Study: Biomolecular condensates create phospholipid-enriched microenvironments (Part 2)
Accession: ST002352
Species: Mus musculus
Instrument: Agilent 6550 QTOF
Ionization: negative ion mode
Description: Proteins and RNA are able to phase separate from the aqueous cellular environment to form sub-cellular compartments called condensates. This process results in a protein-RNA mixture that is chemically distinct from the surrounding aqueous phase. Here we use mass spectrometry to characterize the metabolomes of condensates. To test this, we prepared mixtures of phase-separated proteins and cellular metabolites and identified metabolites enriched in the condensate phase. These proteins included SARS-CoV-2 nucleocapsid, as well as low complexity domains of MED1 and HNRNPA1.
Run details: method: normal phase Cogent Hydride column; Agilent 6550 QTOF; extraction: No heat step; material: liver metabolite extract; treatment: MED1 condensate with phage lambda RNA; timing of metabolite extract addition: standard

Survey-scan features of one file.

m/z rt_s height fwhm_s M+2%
342.000 36 2.6e6 5 -
340.001 36 1.6e6 6 -
346.000 36 1.0e6 4 3
267.015 36 9.9e5 5 -
660.043 36 5.2e5 3 -
688.997 36 3.8e5 3 -
631.089 36 2.4e5 4 -
359.991 36 1.7e5 6 -
300.007 36 8.7e4 10 -
103.920 36 8.7e4 4 -
417.073 37 1.1e6 15 4
317.046 37 9.2e5 7 -
253.000 37 9.1e5 6 3
252.015 37 8.2e5 7 -
449.099 37 2.0e5 15 -
435.083 37 2.0e5 14 -
326.031 37 2.0e5 11 -
223.025 37 1.8e5 5 -
125.996 37 1.6e5 5 -
607.132 37 1.6e5 8 -
165.020 37 1.5e5 11 -
104.002 37 1.1e5 5 -
234.006 37 1.1e5 7 -
433.068 37 9.1e4 11 -
285.991 37 8.3e4 12 -
338.007 37 7.9e4 13 -
335.048 37 7.0e4 12 -
164.036 37 7.0e4 12 -
208.025 37 6.4e4 8 -
209.009 37 6.0e4 10 -
373.083 37 5.3e4 15 -
418.029 37 4.9e4 14 -
281.030 37 4.9e4 7 -
333.038 37 4.8e4 8 -
219.488 38 4.6e5 14 -
477.938 38 9.2e4 9 -
394.987 38 9.1e4 13 -
350.997 38 8.7e4 15 -
461.966 38 7.1e4 6 -
191.020 38 5.5e4 16 -
94.981 38 5.0e4 16 -
59.013 39 9.4e5 17 -
138.985 39 5.9e4 20 -
195.906 39 5.5e4 14 -
145.039 40 5.7e5 16 -
194.906 41 3.2e5 15 -
155.002 41 1.7e5 16 -
555.915 41 5.7e4 14 -
313.065 42 1.4e5 14 -
194.989 42 6.4e4 20 -
132.923 42 6.1e4 17 -
172.958 43 5.0e5 16 -
115.921 43 2.0e5 17 -
283.264 43 1.5e5 16 -
246.940 43 1.0e5 15 -
276.993 43 5.0e4 18 -
241.217 43 4.6e4 14 -
227.202 43 4.5e4 16 -
255.233 44 1.7e5 15 -
130.946 44 1.4e5 17 -
123.044 44 1.2e5 16 -
174.955 44 6.2e4 15 -
235.923 44 5.6e4 15 -
143.108 44 5.4e4 14 -
159.066 44 5.1e4 14 -
351.018 44 4.7e4 11 -
269.249 44 4.7e4 16 -
185.155 44 4.6e4 14 -
154.948 45 1.1e5 16 -
431.088 45 9.6e4 15 -
157.124 45 5.6e4 14 -
416.088 45 5.3e4 13 -
232.925 46 4.4e6 15 -
294.890 46 2.9e5 14 -
311.902 46 2.2e5 14 -
312.900 46 2.0e5 14 -
94.995 46 1.3e5 16 -
335.902 46 9.1e4 13 -
100.934 46 9.1e4 17 -
118.993 46 7.2e4 20 -
192.990 46 5.2e4 18 -
291.084 47 6.0e6 15 2
292.892 47 2.0e6 14 -
310.903 47 1.2e6 14 -
116.929 47 1.1e6 16 -
305.100 47 1.1e6 14 2
262.069 47 6.2e5 14 -
233.925 47 6.0e5 15 -
292.946 47 6.0e5 15 14
234.923 47 5.1e5 15 -
336.899 47 3.6e5 13 17
293.892 47 3.6e5 14 -
370.869 47 3.5e5 12 22
391.008 47 2.3e5 15 -
144.992 47 1.6e5 18 -
117.929 47 1.2e5 16 -
258.921 47 1.2e5 15 -
430.835 47 9.0e4 12 29
352.858 47 8.6e4 12 -
145.540 47 7.5e4 15 -
130.993 47 6.8e4 18 -
171.139 47 5.7e4 14 -
405.022 47 5.7e4 15 -
173.958 47 5.3e4 14 -
220.989 47 5.0e4 21 -
88.004 47 5.0e4 16 -
180.990 47 4.6e4 18 -
329.039 48 2.1e5 15 -
290.099 48 1.4e5 15 -
228.011 48 1.1e5 5 -
158.940 48 1.0e5 19 -
199.998 48 8.5e4 5 -
334.064 48 8.4e4 16 -
39.004 48 7.3e4 16 -
207.995 48 6.7e4 5 -
114.934 48 5.4e4 16 -
248.081 50 1.2e5 4 -
298.945 51 1.8e7 8 4
321.044 51 8.2e5 5 -
489.277 51 3.8e5 6 -
293.179 51 3.5e5 6 -
212.003 51 3.4e5 5 -
98.949 51 2.9e5 6 -
421.227 51 2.5e5 5 -
279.164 51 1.8e5 5 -
333.008 51 1.6e5 6 -
465.304 51 1.3e5 5 -
349.003 51 1.3e5 7 -
100.946 51 1.0e5 6 -
323.188 51 1.0e5 6 -
307.195 51 8.7e4 5 -
337.204 51 7.5e4 6 -
351.221 51 7.4e4 15 -
337.036 51 5.3e4 4 -
363.016 51 4.8e4 5 -
311.170 52 6.1e6 7 5
325.185 52 5.8e6 6 5
339.201 52 3.5e6 5 5
265.149 52 2.0e6 5 5
435.958 52 1.1e6 7 8
280.953 52 2.7e5 8 -
417.210 52 2.6e5 5 -
172.992 52 1.4e5 5 -
309.173 52 1.4e5 6 -
187.007 52 1.2e5 6 -
188.984 52 1.2e5 17 -
353.210 52 9.1e4 5 -
421.942 52 8.5e4 8 -
201.023 52 7.7e4 6 -
485.134 52 5.9e4 8 -
499.149 52 5.8e4 7 -
213.965 52 4.9e4 4 -
403.195 52 4.9e4 4 -
297.154 52 1.7e6 8 -
603.259 52 2.6e5 9 10
617.275 52 2.6e5 9 11
631.290 52 1.7e5 9 11
425.109 52 1.1e5 7 -
631.089 52 7.6e4 19 -
557.238 52 7.1e4 8 -
439.124 52 6.3e4 7 -
574.243 52 6.3e4 7 -
588.259 52 6.2e4 6 -
451.953 52 4.9e4 7 -
411.094 54 1.2e5 7 -
660.043 54 1.1e5 17 -
589.245 54 7.8e4 9 -
651.375 55 7.9e4 8 18
623.344 55 7.0e4 8 -
168.990 56 1.2e5 13 -
637.359 56 9.3e4 8 16
212.981 56 5.0e4 13 -
254.982 57 2.5e5 11 6
61.988 58 9.6e5 14 -
207.012 58 1.7e5 13 11
248.974 59 3.5e6 49 -
110.976 59 2.4e5 15 -
161.914 60 9.4e5 8 -
112.986 60 9.2e5 7 -
485.282 60 4.7e5 6 6
171.012 60 1.9e5 9 -
68.996 60 1.6e5 11 -
162.983 60 1.3e5 51 -
180.842 60 1.2e5 5 -
178.844 60 1.2e5 5 -
162.914 60 1.1e5 10 -
473.282 60 9.3e4 12 -
268.991 60 6.3e4 5 -
185.027 60 5.0e4 10 -
133.992 61 1.2e6 8 4
426.082 61 1.8e5 9 -
233.917 61 1.7e5 5 -
80.965 61 8.6e4 9 -
397.069 62 5.2e4 8 -
158.940 63 1.1e5 15 -
248.081 63 6.9e4 7 -
403.066 63 5.0e4 18 -
116.929 64 2.7e5 10 -
391.009 64 1.9e5 9 12
59.013 64 1.2e5 10 -
194.906 64 8.6e4 9 -
232.925 64 6.3e4 4 -
200.003 64 5.7e4 15 -
496.273 65 4.8e4 12 -
242.996 66 5.1e4 13 -
512.269 67 5.1e5 8 9
215.024 67 5.3e4 14 -
865.502 68 5.1e4 6 -
170.996 69 9.1e4 14 -
273.008 71 6.8e4 14 -
153.869 71 5.5e4 20 -
246.994 71 4.5e4 13 -
191.020 72 1.3e5 18 -
129.019 72 7.0e4 18 -
449.099 72 5.1e4 12 -
130.957 73 1.1e5 34 -
245.012 73 5.2e4 15 -
498.290 74 5.7e5 10 9
136.892 74 4.5e5 37 -
132.901 74 6.4e4 37 -
261.009 74 6.0e4 11 -
137.892 74 5.5e4 38 -
132.954 74 4.5e4 32 -
134.895 75 1.3e6 34 -
135.895 75 1.5e5 36 -
714.300 76 7.9e4 5 41
636.277 76 7.8e4 5 -
903.334 76 7.1e4 8 45
664.308 76 4.9e4 5 -
686.269 77 1.0e5 5 40
818.488 77 6.6e4 6 46
608.246 77 6.3e4 6 -
658.238 77 6.0e4 5 -
919.331 78 2.5e6 8 46
946.348 78 2.9e5 7 19
774.969 79 5.5e4 5 -
244.988 79 4.6e4 47 -
671.267 80 1.3e5 7 42
300.039 81 1.1e5 23 -
479.224 81 6.3e4 6 52
613.460 82 8.9e4 4 -
563.503 83 2.6e5 5 -
259.011 83 7.4e4 29 -
419.230 83 5.3e4 5 -
319.241 84 8.9e5 5 31
561.489 84 5.0e5 4 -
519.252 84 1.7e5 6 36
559.473 84 8.3e4 4 -
557.457 84 6.6e4 4 -
207.139 84 6.2e4 6 -
597.463 84 6.1e4 5 -
337.143 84 4.9e4 5 -
390.241 84 4.8e4 6 -
34.968 85 7.9e5 6 -
255.234 85 6.4e5 4 -
283.265 85 5.2e5 4 -
36.965 85 3.3e5 7 -
317.225 85 1.2e5 4 -
292.213 85 7.4e4 4 -
410.222 86 1.9e6 5 31
393.278 86 2.5e5 6 34
437.242 86 1.4e5 7 -
165.979 86 7.7e4 6 -
242.177 87 4.0e5 6 -
372.304 87 2.3e5 5 34
335.234 87 1.4e5 3 -
278.153 87 1.0e5 5 -
299.259 87 9.8e4 4 -
333.220 87 9.4e4 4 -
365.246 87 6.6e4 6 -
271.228 87 4.9e4 3 -
535.247 87 4.8e4 8 37
297.244 87 4.6e4 4 -
337.234 87 4.5e4 4 -
293.177 88 4.3e5 5 -
329.153 88 1.4e5 5 -
331.150 88 4.8e4 4 -
545.186 88 4.5e4 6 -
551.241 89 6.0e4 8 42
236.106 89 5.5e4 5 -
421.154 90 1.7e5 5 36
514.284 91 4.6e5 5 9
418.273 91 6.6e4 9 -
404.294 92 1.8e5 12 36
388.298 92 8.8e4 6 36
153.005 93 4.7e4 5 -
403.066 93 4.6e4 8 -
402.278 94 4.7e4 7 -
188.982 94 4.6e4 4 -
420.288 95 1.3e5 11 38
406.306 95 1.2e5 4 33
183.067 95 1.0e5 7 -
411.122 95 5.6e4 7 37
108.902 96 5.4e4 23 -
209.935 96 5.2e4 14 -
110.899 96 4.7e4 23 -
208.935 97 4.9e5 15 -
210.932 97 2.0e5 15 -
186.967 98 6.3e5 5 49
453.132 98 1.4e5 5 38
158.939 98 7.6e4 7 -
241.012 99 2.2e5 5 32
330.919 100 6.2e4 6 39
194.906 100 5.0e4 7 -
396.020 101 1.1e5 4 -
398.018 101 5.6e4 3 -
80.965 102 3.0e5 6 -
163.018 102 2.7e5 5 -
136.007 102 1.4e5 5 -
514.285 103 9.3e6 4 8
305.100 103 9.7e5 163 2
497.167 103 6.5e5 5 12
512.269 103 6.0e5 4 -
124.991 103 4.8e5 5 -
166.018 103 1.9e5 5 -
110.976 103 1.7e5 15 -
290.100 103 1.7e5 68 -
483.151 103 1.4e5 5 -
152.002 103 1.2e5 5 -
530.279 103 1.1e5 4 -
447.134 103 8.8e4 3 -
196.028 103 7.0e4 5 -
511.182 103 6.7e4 5 -
261.028 103 6.4e4 7 -
885.549 103 6.1e4 4 -
535.123 103 4.8e4 4 -
262.069 104 8.0e5 61 2
188.982 104 4.2e5 5 -
248.081 104 3.4e5 4 -
806.375 104 2.9e5 9 15
220.988 104 2.2e5 4 -
170.991 104 2.0e5 4 -
238.979 104 1.5e5 4 -
252.998 104 1.0e5 24 -
270.985 104 1.0e5 5 -
241.072 104 7.3e4 4 -
202.998 104 7.0e4 5 -
285.001 104 5.0e4 14 -
403.066 105 4.0e5 9 8
417.074 105 2.2e5 40 -
138.985 105 1.9e5 5 -
153.869 105 1.9e5 8 -
155.866 105 1.3e5 8 -
374.050 105 7.5e4 7 -
455.109 105 6.4e4 9 -
226.997 106 5.2e6 22 33
173.009 106 3.0e5 24 -
142.999 106 2.7e5 25 -
255.233 106 2.5e5 11 -
283.264 106 1.7e5 10 -
208.986 106 1.5e5 25 -
99.009 106 1.2e5 24 -
111.009 106 1.1e5 25 -
789.258 106 8.7e4 12 -
303.001 107 8.3e4 9 -
210.985 107 5.1e4 24 -
59.013 109 8.1e5 13 -
155.002 111 1.1e5 63 -
621.130 112 1.3e5 32 16
605.156 112 6.2e4 52 -
145.014 112 5.7e4 25 -
165.020 113 6.4e4 20 -
254.015 113 5.8e4 32 -
191.020 114 2.0e5 28 -
129.019 114 1.6e5 29 -
57.034 114 5.3e4 27 -
302.037 115 2.0e5 11 13
194.906 116 3.1e5 52 -
130.956 116 1.7e5 23 -
132.954 116 6.4e4 21 -
87.009 116 5.7e4 34 -
195.906 118 5.3e4 52 -
208.935 119 2.7e5 12 -
147.030 119 8.9e4 21 -
210.932 120 1.2e5 12 -
181.051 122 6.7e4 21 -
158.940 124 6.8e4 224 -
112.986 126 3.8e5 234 -
405.021 127 4.9e4 63 -
144.993 129 1.2e5 54 -
118.993 129 5.5e4 128 -
68.996 130 8.5e4 241 -
248.582 132 6.8e4 33 -
279.039 136 5.0e5 14 34
381.007 136 1.7e5 12 17
243.063 137 4.9e5 12 -
340.001 137 9.9e4 193 -
487.132 137 7.6e4 10 -
303.029 137 5.3e4 13 -
315.042 139 1.2e6 127 -
242.177 139 1.6e5 23 -
293.176 139 7.3e4 55 -
41.997 140 5.0e4 17 -
157.037 141 3.5e5 14 -
103.040 143 2.1e5 23 -
298.060 144 8.3e4 17 -
136.007 146 6.5e4 23 -
316.045 150 1.2e5 150 -
336.899 154 5.2e4 32 -
151.027 155 4.2e5 15 -
